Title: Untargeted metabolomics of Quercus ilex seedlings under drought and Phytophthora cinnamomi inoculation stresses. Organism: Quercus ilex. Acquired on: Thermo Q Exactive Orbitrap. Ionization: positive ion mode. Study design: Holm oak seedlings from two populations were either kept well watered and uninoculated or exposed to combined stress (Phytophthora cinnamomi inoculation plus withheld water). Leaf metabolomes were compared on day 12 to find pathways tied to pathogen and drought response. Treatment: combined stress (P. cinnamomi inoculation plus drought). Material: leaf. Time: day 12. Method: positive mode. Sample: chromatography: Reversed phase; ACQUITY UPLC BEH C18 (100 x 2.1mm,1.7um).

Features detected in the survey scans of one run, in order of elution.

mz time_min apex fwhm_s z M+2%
232.190 4.68 8.5e5 4 - -
565.189 4.69 3.3e6 3 - -
503.209 4.69 3.2e6 4 1 -
505.225 4.69 3.0e6 3 - -
467.152 4.69 2.9e6 3 - -
277.104 4.69 2.3e6 3 - -
394.231 4.69 2.2e6 2 - -
388.254 4.69 2.2e6 4 - -
363.143 4.69 2.2e6 3 - -
393.209 4.69 2.1e6 3 - -
250.201 4.69 2.0e6 4 1 -
131.049 4.69 1.7e6 4 - -
362.123 4.69 1.4e6 3 - -
223.094 4.69 1.2e6 3 - -
287.139 4.69 1.1e6 3 - -
483.243 4.69 9.6e5 3 - -
183.065 4.71 7.6e6 3 1 -
171.138 4.71 1.3e6 6 - -
295.115 4.71 1.1e6 3 - -
167.106 4.72 4.6e6 5 1 -
402.165 4.72 4.4e6 4 1 -
193.049 4.72 2.3e6 4 - -
121.101 4.72 1.9e6 6 - -
181.049 4.72 1.9e6 3 - -
107.085 4.72 1.6e6 8 - -
248.185 4.72 1.6e6 5 - -
149.096 4.72 1.4e6 5 - -
373.147 4.72 1.4e6 4 - -
125.096 4.72 1.2e6 4 - -
195.099 4.72 1.2e6 6 - -
415.099 4.72 1.1e6 3 - -
207.099 4.72 9.3e5 4 - -
165.054 4.73 6.5e6 3 - -
387.201 4.73 5.0e6 6 1 -
123.117 4.73 4.8e6 4 - -
231.065 4.73 4.7e6 3 - -
147.044 4.73 4.3e6 4 - -
265.143 4.73 4.0e6 3 - -
213.077 4.73 3.9e6 4 - -
267.156 4.73 3.2e6 3 - -
356.254 4.73 2.2e6 5 1 -
287.149 4.73 2.1e6 4 - -
410.262 4.73 1.8e6 5 1 -
191.143 4.73 1.3e6 5 - -
229.091 4.73 1.2e6 2 - -
305.136 4.73 1.2e6 3 - -
425.157 4.73 1.1e6 4 - -
378.236 4.73 1.1e6 6 - -
369.151 4.73 1.1e6 5 - -
300.180 4.73 9.6e5 4 - -
262.201 4.73 9.0e5 4 - -
199.097 4.73 8.2e5 3 - -
211.130 4.75 8.2e6 4 1 -
449.162 4.75 7.4e6 3 1 -
404.227 4.75 7.3e6 3 1 -
303.013 4.75 6.0e6 4 1 -
425.141 4.75 3.8e6 3 1 -
329.120 4.75 3.6e6 3 - -
239.164 4.75 3.0e6 3 - -
147.117 4.75 3.0e6 4 - -
307.138 4.75 2.9e6 3 - -
203.128 4.75 2.6e6 3 - -
432.259 4.75 2.6e6 4 - -
440.112 4.75 2.6e6 4 1 -
145.101 4.75 2.1e6 3 - -
465.066 4.75 2.1e6 4 - -
471.154 4.75 1.5e6 3 - -
234.206 4.75 1.4e6 3 - -
369.190 4.75 1.4e6 4 - -
171.117 4.75 1.3e6 3 - -
289.128 4.75 1.1e6 3 - -
487.048 4.75 1.0e6 4 - -
390.115 4.76 6.8e6 3 1 -
206.081 4.76 4.5e6 4 1 -
385.160 4.76 4.4e6 3 - -
371.167 4.76 2.0e6 5 1 -
263.089 4.77 3.3e6 3 - -
507.204 4.77 2.0e6 5 1 -
241.107 4.77 1.9e6 3 - -
507.241 4.77 1.1e6 4 - -
258.133 4.77 9.0e5 3 - -
134.996 4.79 4.3e6 5 - -
163.039 4.79 2.8e6 3 - -
401.159 4.79 2.4e6 4 - -
325.089 4.79 1.3e6 3 - -
411.162 4.79 1.1e6 6 - -
475.214 4.79 1.1e6 3 - -
334.222 4.80 3.3e6 3 - -
129.054 4.80 2.3e6 4 - -
407.144 4.80 2.0e6 3 - -
409.110 4.80 1.9e6 3 - -
315.071 4.80 1.3e6 3 - -
488.233 4.81 6.2e6 3 - -
471.207 4.81 6.0e6 3 1 -
373.112 4.81 5.9e6 3 1 -
355.102 4.81 4.8e6 3 1 -
453.196 4.81 2.8e6 3 - -
255.080 4.81 2.3e6 3 - -
109.065 4.81 1.6e6 5 - -
335.133 4.81 1.4e6 7 - -
241.143 4.81 1.1e6 4 - -
457.065 4.81 1.0e6 3 - -
345.144 4.81 8.9e5 4 - -
483.243 4.81 8.2e5 7 - -
169.122 4.83 7.7e6 4 1 -
204.159 4.83 2.4e6 3 - -
232.190 4.83 2.4e6 4 - -
317.138 4.83 1.7e6 4 - -
452.359 4.83 1.1e6 3 - -
419.152 4.83 9.2e5 3 - -
95.049 4.83 8.0e5 4 - -
123.117 4.84 7.2e6 4 1 -
133.101 4.84 6.1e6 4 - -
223.094 4.84 2.5e6 4 - -
271.085 4.84 2.0e6 3 - -
153.054 4.84 1.7e6 6 - -
233.078 4.84 1.2e6 3 - -
87.080 4.86 5.9e6 95 - -
498.364 4.86 3.1e6 3 1 -
467.152 4.86 2.6e6 4 - -
422.108 4.86 1.9e6 3 - -
521.183 4.86 1.4e6 3 - -
129.054 4.87 2.3e6 7 - -
505.225 4.87 2.2e6 6 1 -
431.097 4.87 2.1e6 3 - -
252.086 4.87 2.0e6 3 - -
195.100 4.87 2.0e6 7 - -
213.146 4.87 1.7e6 3 - -
267.086 4.87 1.5e6 3 - -
689.241 4.87 1.4e6 4 1 -
173.117 4.87 1.2e6 5 - -
462.196 4.87 1.2e6 3 - -
272.185 4.87 9.7e5 4 - -
274.068 4.87 9.0e5 3 - -
289.068 4.87 8.3e5 3 - -
207.062 4.88 7.8e6 3 - -
193.049 4.88 7.4e6 4 1 -
193.158 4.88 2.7e6 3 - -
175.148 4.88 1.9e6 3 - -
171.138 4.88 1.7e6 7 - -
394.231 4.88 1.5e6 3 - -
441.196 4.88 1.0e6 3 - -
170.057 4.88 1.0e6 3 - -
211.169 4.88 9.6e5 3 - -
429.173 4.88 9.1e5 4 - -
409.110 4.90 5.2e6 3 - -
193.086 4.90 5.1e6 3 1 -
134.996 4.90 4.6e6 10 - -
404.154 4.90 3.4e6 3 - -
215.031 4.90 2.4e6 3 - -
369.117 4.90 2.3e6 3 - -
435.128 4.90 2.3e6 3 - -
219.101 4.90 2.0e6 4 - -
405.173 4.90 1.4e6 6 - -
371.167 4.91 2.0e6 6 1 -
593.164 4.91 9.6e5 3 - -
153.127 4.92 5.8e6 4 - -
189.052 4.92 4.7e6 3 - -
184.097 4.92 2.8e6 3 - -
153.091 4.92 2.0e6 4 - -
95.085 4.92 1.9e6 4 - -
234.206 4.92 1.5e6 3 - -
357.151 4.92 1.2e6 3 - -
217.107 4.92 1.2e6 3 - -
251.022 4.92 1.1e6 3 - -
541.225 4.92 1.1e6 3 - -
273.101 4.92 9.2e5 3 - -
519.147 4.92 8.1e5 3 - -
165.091 4.94 6.3e6 4 - -
379.172 4.94 4.3e6 4 - -
292.230 4.94 2.6e6 3 - -
119.085 4.94 2.3e6 4 - -
239.089 4.94 1.9e6 4 - -
439.157 4.94 1.6e6 4 - -
583.453 4.94 1.6e6 2 - -
131.049 4.94 1.5e6 5 - -
605.220 4.94 1.4e6 3 - -
218.138 4.94 1.3e6 3 - -
285.064 4.94 1.2e6 3 - -
516.207 4.94 1.1e6 3 - -
477.173 4.94 8.1e5 2 - -
149.096 4.95 5.3e6 4 1 3
137.096 4.95 4.5e6 4 1 -
303.134 4.95 3.5e6 2 - -
107.049 4.95 2.7e6 4 - -
225.148 4.95 2.4e6 7 1 -
189.088 4.95 2.3e6 2 - -
265.141 4.95 1.8e6 5 - -
437.235 4.95 1.6e6 3 - -
227.164 4.95 1.1e6 5 - -
121.065 4.95 1.1e6 4 - -
267.122 4.95 9.7e5 3 - -
211.096 4.96 3.6e6 3 1 -
195.102 4.96 3.4e6 3 - -
285.133 4.96 3.1e6 3 - -
167.070 4.96 3.0e6 7 1 -
319.117 4.96 2.6e6 3 - -
305.065 4.96 2.5e6 4 - -
209.153 4.96 2.4e6 4 - -
341.099 4.96 1.9e6 3 - -
212.104 4.96 1.9e6 3 - -
267.156 4.96 1.5e6 3 - -
432.280 4.96 1.5e6 3 - -
233.078 4.96 1.4e6 3 - -
473.199 4.98 3.1e6 6 1 -
147.044 4.98 3.0e6 4 - -
165.054 4.98 2.5e6 3 - -
179.070 4.98 2.1e6 5 - -
257.186 4.98 2.0e6 3 - -
311.194 4.98 1.9e6 3 - -
471.353 4.98 1.9e6 3 - -
187.036 4.98 8.7e5 3 - -
249.007 4.98 8.7e5 3 - -
114.091 4.99 4.9e6 3 - -
365.134 4.99 4.8e6 3 1 -
93.070 4.99 2.5e6 5 - -
181.086 4.99 2.5e6 4 - -
499.144 4.99 1.8e6 3 - -
260.233 4.99 1.8e6 3 - -
475.120 4.99 1.4e6 3 - -
491.173 4.99 1.4e6 4 - -
179.106 4.99 1.0e6 7 - -
187.133 5.01 6.8e6 4 1 -
107.085 5.01 6.0e6 4 - -
271.085 5.01 5.0e6 3 1 -
134.996 5.01 4.2e6 3 - -
428.176 5.01 3.7e6 3 - -
145.086 5.01 3.0e6 4 - -
335.133 5.01 2.9e6 4 1 -
129.054 5.01 2.3e6 7 - -
232.190 5.01 2.2e6 4 - -
105.070 5.01 2.1e6 4 - -
141.127 5.01 1.4e6 3 - -
95.049 5.01 1.4e6 3 - -
191.091 5.01 1.3e6 4 - -
349.149 5.01 1.2e6 3 - -
127.112 5.01 1.1e6 6 - -
395.131 5.01 1.0e6 3 - -
81.070 5.01 1.0e6 4 - -
83.049 5.01 9.0e5 5 - -
91.054 5.01 8.4e5 4 - -
170.117 5.02 5.9e6 3 - -
188.128 5.02 3.6e6 3 - -
257.102 5.02 1.9e6 10 1 -
414.196 5.02 1.7e6 3 - -
477.230 5.02 1.2e6 3 - -
242.175 5.02 9.7e5 3 - -
359.076 5.02 9.1e5 3 - -
141.091 5.02 9.0e5 10 - -
202.144 5.02 8.9e5 4 - -
537.169 5.02 8.1e5 3 - -
225.109 5.03 7.4e6 3 1 -
185.117 5.03 7.2e6 3 - -
219.101 5.03 3.4e6 5 1 -
425.141 5.03 3.0e6 3 - -
575.209 5.03 2.3e6 3 - -
437.141 5.03 1.9e6 3 1 -
297.094 5.03 1.4e6 13 - -
551.187 5.03 1.1e6 4 - -
283.081 5.03 8.4e5 4 - -
295.165 5.03 8.1e5 6 - -
457.110 5.03 7.9e5 4 - -
291.097 5.05 3.8e6 3 - -
217.191 5.05 2.2e6 5 - -
313.079 5.05 1.6e6 3 - -
249.217 5.05 1.4e6 3 - -
477.194 5.06 2.5e6 3 - -
223.060 5.06 2.5e6 2 - -
417.151 5.06 1.8e6 3 - -
111.117 5.06 1.3e6 3 - -
689.241 5.06 1.1e6 5 1 -
206.081 5.06 8.8e5 3 - -
443.167 5.07 8.0e6 3 1 -
193.159 5.07 4.4e6 4 - -
153.127 5.07 3.2e6 6 - -
251.161 5.07 2.9e6 2 - -
193.086 5.07 2.5e6 9 - -
171.138 5.07 2.5e6 4 - -
557.183 5.07 2.5e6 3 - -
195.065 5.07 2.1e6 5 - -
438.211 5.07 2.0e6 3 - -
175.148 5.07 1.7e6 4 - -
177.054 5.07 1.3e6 4 - -
273.075 5.07 7.9e5 3 - -
267.122 5.09 8.2e6 4 - -
121.101 5.09 5.9e6 2 1 -
213.112 5.09 4.3e6 4 - -
332.206 5.09 2.1e6 3 - -
195.102 5.09 1.2e6 4 - -
221.115 5.09 8.9e5 4 - -
411.162 5.10 7.9e6 4 1 -
356.091 5.10 5.0e6 4 1 -
324.065 5.10 3.9e6 4 - -
244.121 5.10 3.9e6 4 - -
243.122 5.10 3.4e6 4 - -
481.097 5.10 3.0e6 4 1 -
263.104 5.10 2.6e6 4 - -
341.127 5.10 2.5e6 4 - -
406.207 5.10 2.4e6 3 - -
155.106 5.10 2.3e6 8 - -
223.133 5.10 2.0e6 4 - -
389.180 5.10 1.9e6 3 - -
227.091 5.10 1.9e6 4 - -
505.131 5.10 1.9e6 3 - -
137.132 5.10 1.7e6 4 - -
249.073 5.10 1.7e6 3 - -
139.075 5.10 1.7e6 4 - -
167.070 5.10 1.6e6 4 - -
131.085 5.10 1.6e6 4 - -
171.116 5.10 1.6e6 3 - -
353.159 5.10 1.4e6 3 - -
293.123 5.10 1.4e6 4 - -
125.096 5.10 1.3e6 4 - -
121.065 5.10 1.3e6 4 - -
503.079 5.10 1.1e6 6 - -
111.080 5.10 9.5e5 4 - -
365.143 5.10 8.9e5 4 - -
169.049 5.11 7.6e6 4 1 -
151.075 5.11 6.6e6 4 1 -
151.148 5.11 5.9e6 4 - -
165.091 5.11 5.4e6 4 1 -
317.138 5.11 5.3e6 3 1 -
85.065 5.11 5.1e6 4 - -
356.192 5.11 4.8e6 3 - -
105.070 5.11 4.8e6 4 - -
137.096 5.11 4.3e6 6 1 -
341.157 5.11 3.9e6 5 1 -
515.188 5.11 2.9e6 3 - -
109.065 5.11 2.6e6 4 - -
326.163 5.11 2.4e6 3 - -
496.181 5.11 2.1e6 2 - -
510.233 5.11 2.1e6 3 - -
435.128 5.11 2.0e6 4 - -
327.073 5.11 1.8e6 4 - -
249.043 5.11 1.8e6 4 - -
182.117 5.11 1.8e6 4 - -
153.091 5.11 1.7e6 4 - -
241.068 5.11 1.4e6 4 - -
342.112 5.11 1.3e6 4 - -
93.070 5.11 1.3e6 4 - -
169.086 5.11 1.3e6 4 - -
133.065 5.11 1.3e6 4 - -
205.122 5.11 1.2e6 8 - -
345.107 5.11 1.2e6 4 - -
523.191 5.11 1.2e6 4 1 -
159.065 5.11 1.1e6 8 - -
91.054 5.11 9.0e5 4 - -
333.067 5.11 9.0e5 3 - -
221.153 5.11 8.5e5 7 - -
263.089 5.12 3.2e6 4 - -
379.172 5.12 2.0e6 2 - -
439.157 5.12 1.4e6 5 - -
493.189 5.12 1.1e6 3 - -
479.153 5.12 1.1e6 6 1 -
331.128 5.12 1.0e6 3 - -
127.075 5.13 5.0e6 5 - -
441.196 5.13 4.8e6 4 1 -
131.070 5.13 4.6e6 4 - -
275.043 5.13 4.4e6 4 - -
258.133 5.13 3.9e6 3 - -
236.149 5.13 2.5e6 4 - -
290.008 5.13 1.7e6 3 - -
229.047 5.13 1.4e6 3 - -
205.107 5.13 1.2e6 2 - -
434.202 5.13 1.1e6 4 - -
181.049 5.13 8.2e5 5 - -
125.023 5.13 8.1e5 4 - -
423.186 5.15 5.5e6 4 1 -
240.075 5.15 2.5e6 3 - -
557.183 5.15 1.9e6 4 - -
545.199 5.15 1.5e6 3 - -
475.193 5.15 1.3e6 3 - -
103.075 5.15 1.2e6 77 - -
405.174 5.15 9.9e5 4 - -
286.165 5.15 9.4e5 3 - -
225.075 5.15 8.8e5 3 - -
401.159 5.16 4.8e6 3 1 -
765.256 5.16 3.0e6 3 1 -
419.169 5.16 2.3e6 3 - -
575.209 5.16 2.2e6 3 - -
570.254 5.16 1.7e6 3 - -
265.107 5.16 1.5e6 3 - -
551.187 5.16 1.3e6 3 - -
760.302 5.16 9.3e5 3 - -
409.183 5.17 7.5e6 3 1 -
197.081 5.17 5.5e6 3 - -
404.154 5.17 5.0e6 3 1 -
179.070 5.17 3.9e6 3 - -
105.033 5.17 3.4e6 3 - -
369.118 5.17 3.3e6 3 - -
404.227 5.17 2.3e6 3 - -
387.141 5.17 1.9e6 5 1 -
307.115 5.17 1.9e6 3 - -
387.128 5.17 9.6e5 3 - -
353.157 5.19 5.0e6 3 1 -
365.134 5.19 4.4e6 3 - -
517.188 5.19 1.5e6 4 1 -
128.107 5.19 1.5e6 5 - -
476.306 5.19 1.1e6 3 - -
462.173 5.19 8.9e5 3 - -
